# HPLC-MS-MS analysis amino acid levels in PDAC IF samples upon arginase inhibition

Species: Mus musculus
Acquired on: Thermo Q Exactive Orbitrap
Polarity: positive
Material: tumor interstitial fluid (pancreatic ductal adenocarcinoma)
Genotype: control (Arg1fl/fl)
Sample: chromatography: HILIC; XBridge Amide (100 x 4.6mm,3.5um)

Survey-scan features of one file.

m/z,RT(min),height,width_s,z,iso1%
178.0084,8.93,1.1e5,6,-,-
187.1259,8.93,9.4e4,37,-,-
249.1079,8.93,9.4e4,9,-,-
98.0575,8.95,2.9e5,13,-,-
276.1911,8.95,2.9e5,11,-,-
327.1878,8.95,2.4e5,7,-,-
106.0861,8.95,1.5e5,20,-,-
92.0463,8.95,1.2e5,17,-,-
410.0573,8.95,1.2e5,6,-,-
388.0754,8.95,1.1e5,7,-,-
78.0798,8.95,1.1e5,10,-,-
306.0576,8.95,1.0e5,6,-,-
243.0985,8.95,1.0e5,11,-,-
426.0318,8.95,7.0e4,9,-,-
208.1620,8.95,5.6e4,13,-,-
152.1409,8.97,7.4e5,13,-,-
229.1178,8.97,5.9e5,11,1,11
257.9324,8.97,5.2e5,9,-,-
174.1485,8.97,2.5e5,14,-,-
418.1563,8.97,2.1e5,7,-,-
157.0971,8.97,1.9e5,17,-,-
126.0549,8.97,1.7e5,73,-,-
77.0726,8.97,1.7e5,13,-,-
181.1043,8.97,1.6e5,10,-,-
274.9587,8.97,1.5e5,7,-,-
256.0168,8.97,1.5e5,13,-,-
291.0815,8.97,1.5e5,7,-,-
217.0601,8.97,1.1e5,10,-,-
145.0969,8.97,9.5e4,26,-,-
134.0576,8.97,8.9e4,10,-,-
393.2848,8.97,7.2e4,25,-,-
339.0686,8.97,6.3e4,9,-,-
139.0499,8.97,5.1e4,7,-,-
181.1259,9.00,4.9e5,11,-,-
157.0737,9.00,4.0e5,11,-,-
256.1876,9.00,3.4e5,11,-,-
160.1209,9.00,2.7e5,11,-,-
160.1538,9.00,2.4e5,9,-,-
336.1884,9.00,2.4e5,10,-,-
160.1082,9.00,2.0e5,10,-,-
160.2030,9.00,1.8e5,9,-,-
99.0551,9.00,1.6e5,13,-,-
140.0105,9.00,1.5e5,19,-,-
160.0639,9.00,1.3e5,9,-,-
391.1574,9.00,1.3e5,7,-,-
67.0417,9.00,1.1e5,30,-,-
151.0963,9.00,9.5e4,7,-,-
380.1432,9.00,9.0e4,9,-,-
75.0633,9.00,6.5e4,10,-,-
115.0631,9.00,6.3e4,23,-,-
121.0872,9.02,5.2e5,11,-,-
198.0845,9.02,4.9e5,10,-,-
356.2144,9.02,4.5e5,9,-,-
239.1724,9.02,3.9e5,11,-,-
298.0519,9.02,3.3e5,10,-,-
345.1995,9.02,3.3e5,9,-,-
383.2131,9.02,3.3e5,9,-,-
205.1195,9.02,3.1e5,10,-,-
187.0694,9.02,2.8e5,13,-,-
178.0583,9.02,2.6e5,10,-,-
98.9841,9.02,2.2e5,13,-,-
167.0921,9.02,1.8e5,9,-,-
202.0979,9.02,1.6e5,10,-,-
360.2276,9.02,1.3e5,9,-,-
109.0535,9.02,1.1e5,9,-,-
204.0985,9.02,1.1e5,6,-,-
156.0851,9.02,1.0e5,7,-,-
63.0483,9.02,9.5e4,11,-,-
260.0926,9.02,9.4e4,11,-,-
214.2525,9.02,8.8e4,27,-,-
112.0504,9.02,8.7e4,17,-,-
143.0815,9.02,7.8e4,9,-,-
111.0552,9.02,7.1e4,30,-,-
175.1101,9.02,6.3e4,30,-,-
240.0653,9.02,5.0e4,17,-,-
276.1183,9.05,3.9e5,10,-,-
138.1136,9.05,3.7e5,11,-,-
115.0865,9.05,3.7e5,23,-,-
111.0915,9.05,3.2e5,16,-,-
87.0552,9.05,3.1e5,11,-,-
75.0755,9.05,2.8e5,42,-,-
399.1875,9.05,2.4e5,7,-,-
191.0659,9.05,2.3e5,13,-,-
190.0471,9.05,2.2e5,9,-,-
113.0707,9.05,2.0e5,10,-,-
75.0569,9.05,1.7e5,7,-,-
134.1107,9.05,1.7e5,11,-,-
177.0997,9.05,1.6e5,10,-,-
231.0261,9.05,1.4e5,17,-,-
225.0831,9.05,1.2e5,11,-,-
272.0168,9.05,9.6e4,22,-,-
421.1688,9.05,9.2e4,6,-,-
376.0758,9.05,7.7e4,6,-,-
158.0678,9.05,7.4e4,12,-,-
118.0663,9.05,6.6e4,9,-,-
228.2319,9.05,6.5e4,26,-,-
141.0656,9.05,6.0e4,19,-,-
155.0687,9.05,5.2e4,13,-,-
274.0132,9.05,4.8e4,7,-,-
177.0877,9.07,6.9e5,10,-,-
324.0585,9.07,2.3e5,12,-,-
164.1006,9.07,1.9e5,6,-,-
163.1087,9.07,1.9e5,13,-,-
168.0763,9.07,1.2e5,11,-,-
159.1925,9.07,9.8e4,10,-,-
314.0739,9.07,8.6e4,10,-,-
243.0373,9.07,8.5e4,10,-,-
248.0527,9.07,7.5e4,15,-,-
231.0971,9.07,6.5e4,12,-,-
308.0634,9.07,5.8e4,10,-,-
231.1447,9.07,5.4e4,10,-,-
220.0721,9.09,4.2e5,10,-,-
227.2225,9.09,2.2e5,7,-,-
165.9874,9.09,1.2e5,10,-,-
429.0440,9.09,1.2e5,6,-,-
365.1044,9.09,1.1e5,10,-,-
139.0865,9.09,9.3e4,32,-,-
210.9765,9.09,8.8e4,16,-,-
236.0402,9.09,8.8e4,7,-,-
230.9427,9.09,8.7e4,9,-,-
235.0921,9.09,8.7e4,9,-,-
281.0282,9.09,8.6e4,19,-,-
123.0915,9.09,5.8e4,7,-,-
360.1491,9.12,7.7e5,13,1,13
215.2227,9.12,7.3e5,7,1,11
241.0571,9.12,6.3e5,10,-,-
489.1134,9.12,4.7e5,12,1,17
134.1286,9.12,3.6e5,9,-,-
331.0441,9.12,3.3e5,12,-,-
129.1385,9.12,2.5e5,9,-,-
325.0423,9.12,2.2e5,15,-,-
291.9744,9.12,1.7e5,23,-,-
437.1430,9.12,1.4e5,6,-,-
192.9984,9.12,1.3e5,7,-,-
232.9583,9.12,1.3e5,13,-,-
391.0651,9.12,1.1e5,14,-,-
169.9946,9.12,1.1e5,7,-,-
159.1685,9.12,1.1e5,9,-,-
196.0305,9.12,9.3e4,9,-,-
211.2727,9.12,8.4e4,6,-,-
475.0982,9.12,7.9e4,6,-,-
105.1039,9.12,6.7e4,6,-,-
243.0551,9.12,6.3e4,9,-,-
321.1300,9.12,5.9e4,7,-,-
208.9722,9.14,5.6e5,12,-,-
96.9275,9.14,3.6e5,6,-,-
252.0143,9.14,2.9e5,10,-,-
204.0863,9.14,2.1e5,14,-,-
249.9987,9.14,1.5e5,10,-,-
170.0323,9.14,1.0e5,10,-,-
268.9821,9.14,8.2e4,15,-,-
349.0537,9.14,7.7e4,9,-,-
205.0418,9.14,6.9e4,10,-,-
362.0143,9.14,6.3e4,10,-,-
481.0344,9.14,6.2e4,7,-,-
362.9982,9.14,6.2e4,10,-,-
342.0685,9.14,5.5e4,9,-,-
284.0523,9.14,5.2e4,13,-,-
98.9187,9.14,5.0e4,7,-,-
185.9684,9.17,7.1e5,12,-,-
381.0785,9.17,6.8e5,13,1,16
246.9167,9.17,5.1e5,15,-,-
259.0292,9.17,4.9e5,9,-,-
200.0681,9.17,3.9e5,9,-,-
139.0153,9.17,3.8e5,6,-,-
184.0731,9.17,2.7e5,7,-,-
156.0419,9.17,1.8e5,9,-,-
183.9593,9.17,1.6e5,10,-,-
368.9998,9.17,1.1e5,10,-,-
256.0276,9.17,1.1e5,7,-,-
116.0295,9.17,8.5e4,10,-,-
339.0337,9.17,7.9e4,7,-,-
269.9439,9.17,7.8e4,10,-,-
400.9540,9.17,7.5e4,12,-,-
225.0256,9.17,7.2e4,10,-,-
163.1327,9.17,6.7e4,23,-,-
69.0447,9.17,5.1e4,22,-,-
231.9882,9.19,5.5e5,12,-,-
355.0077,9.19,4.2e5,10,-,-
222.9878,9.19,4.0e5,13,-,-
209.9562,9.19,2.4e5,15,-,-
75.0570,9.19,2.2e5,10,-,-
340.0186,9.19,1.7e5,13,-,-
276.9271,9.19,1.6e5,12,-,-
250.9304,9.19,1.3e5,13,-,-
223.9718,9.19,1.3e5,13,-,-
268.1038,9.19,9.9e4,46,-,-
455.0110,9.19,9.1e4,6,-,-
158.9124,9.19,7.5e4,10,-,-
246.0037,9.19,7.4e4,6,-,-
266.1513,9.19,7.3e4,6,-,-
463.0815,9.19,7.1e4,13,-,-
124.0586,9.19,6.2e4,17,-,-
429.0210,9.19,4.8e4,6,-,-
306.9377,9.21,5.8e5,13,-,-
240.9993,9.21,5.7e5,13,-,-
156.0719,9.21,5.6e5,23,-,-
394.0421,9.21,4.5e5,9,-,-
138.9192,9.21,3.8e5,19,-,-
237.9785,9.21,3.3e5,20,-,-
